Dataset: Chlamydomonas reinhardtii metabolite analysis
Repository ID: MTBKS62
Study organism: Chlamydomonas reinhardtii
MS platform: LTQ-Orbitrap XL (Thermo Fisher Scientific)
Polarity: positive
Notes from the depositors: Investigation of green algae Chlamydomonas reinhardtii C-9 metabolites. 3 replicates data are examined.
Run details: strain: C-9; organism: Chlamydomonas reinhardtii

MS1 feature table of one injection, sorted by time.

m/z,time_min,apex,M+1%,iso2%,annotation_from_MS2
205.102,9.81,3.1e5,-,-,
320.089,9.81,2.8e5,14,-,
205.097,9.85,3.4e7,11,1,
188.071,9.85,5.5e6,12,-,
166.083,9.85,7.1e5,-,-,
166.090,9.85,5.8e5,9,60,
192.159,9.85,4.1e5,9,-,
166.079,9.85,3.0e5,-,-,
359.100,9.85,2.5e5,-,-,
263.139,9.85,2.2e5,16,-,
1232.791,9.93,6.4e5,72,30,
286.105,9.93,2.4e5,-,-,
166.073,10.01,4.4e5,-,-,
822.328,10.05,2.6e5,36,-,
237.123,10.10,3.6e5,9,-,
203.139,10.20,2.3e6,10,-,
206.102,10.20,2.5e5,-,-,
281.107,10.25,4.8e5,13,-,
229.155,10.40,6.3e6,12,1,
241.155,10.40,1.2e6,11,-,
245.077,10.40,3.2e5,13,-,
706.869,10.45,9.1e5,80,-,
1412.731,10.45,7.3e5,87,33,
268.110,10.48,3.3e5,13,85,
268.104,10.52,3.6e7,11,1,
269.101,10.52,6.2e5,-,-,
405.667,10.55,1.1e7,50,-,
810.329,10.55,2.0e6,48,9,
232.075,10.55,7.5e5,7,3,
838.323,10.55,5.9e5,50,11,
268.112,10.55,2.5e5,17,-,
419.665,10.59,8.5e5,45,-,
427.662,10.71,3.1e5,44,-,
189.123,10.76,5.6e5,-,-,
223.108,10.81,7.5e5,12,-,
267.134,10.81,2.1e5,-,-,
187.037,10.85,1.3e6,4,-,
858.277,10.85,5.1e5,55,16,
233.150,10.85,3.9e5,12,-,
1592.157,10.85,2.3e5,260,-,
1194.871,10.85,2.2e5,80,-,
429.642,10.85,2.1e5,53,-,
152.057,10.90,3.6e6,9,-,
189.123,10.90,2.2e6,7,-,
261.144,10.94,5.7e5,9,-,
306.081,10.94,5.2e5,11,-,
951.961,10.98,7.2e5,98,-,
284.107,10.98,5.5e5,15,47,
284.092,10.98,4.6e5,-,-,
284.099,11.03,7.9e7,11,1,
567.191,11.03,6.1e6,23,3,
1133.374,11.03,8.3e5,45,10,
850.283,11.03,7.0e5,30,7,
1416.466,11.03,4.5e5,64,24,
150.058,11.06,3.1e7,0,35,Methionine; C5H11NO2S [M+H]+
285.097,11.06,1.5e6,-,-,
232.075,11.06,8.4e5,7,3,
284.104,11.06,8.4e5,10,80,
892.372,11.06,3.6e5,40,13,
1093.507,11.06,3.0e5,108,-,
284.110,11.06,2.5e5,-,-,
284.085,11.06,2.4e5,-,-,
262.119,11.06,2.4e5,-,-,
291.137,11.10,6.7e6,12,4,
151.062,11.10,1.9e6,1,28,
229.118,11.10,1.6e6,9,-,
150.062,11.10,3.3e5,16,30,
150.061,11.10,3.3e5,16,30,
215.139,11.14,1.6e6,10,-,
150.055,11.14,3.6e5,-,-,
150.058,11.19,3.2e7,0,5,Methionine; C5H11NO2S [M+H]+
169.036,11.19,3.7e5,-,-,
247.129,11.27,2.8e5,8,-,
221.095,11.31,2.7e5,21,-,
166.072,11.42,3.6e5,-,-,
162.076,11.52,1.5e6,5,-,
232.075,11.52,1.2e6,7,4,
1139.652,11.52,2.4e5,68,24,
822.292,11.52,2.2e5,47,-,
1218.776,11.56,6.3e5,72,31,
233.150,11.56,2.8e5,-,-,
808.312,11.60,3.1e5,46,-,
1299.647,11.60,2.3e5,56,28,
824.307,11.64,3.3e5,42,10,
165.054,11.64,2.0e5,-,-,
152.056,11.73,6.5e5,-,-,C5H6N5O+
412.657,11.73,4.6e5,43,-,
253.118,11.73,3.2e5,-,-,
178.107,11.73,2.8e5,-,-,
294.145,11.73,2.1e5,-,-,
260.160,11.78,6.9e5,12,-,
182.078,11.78,6.4e5,-,-,
182.085,11.78,5.9e5,12,56,
182.081,11.82,5.7e7,10,1,C9H12NO3+
165.055,11.82,3.9e6,10,-,
219.134,11.82,1.1e6,9,-,
153.060,11.82,6.3e5,-,-,
152.057,11.86,2.9e7,0,-,guanine; C5H5N5O [M+H]+
182.084,11.86,6.9e5,10,48,
627.187,11.86,6.0e5,18,-,
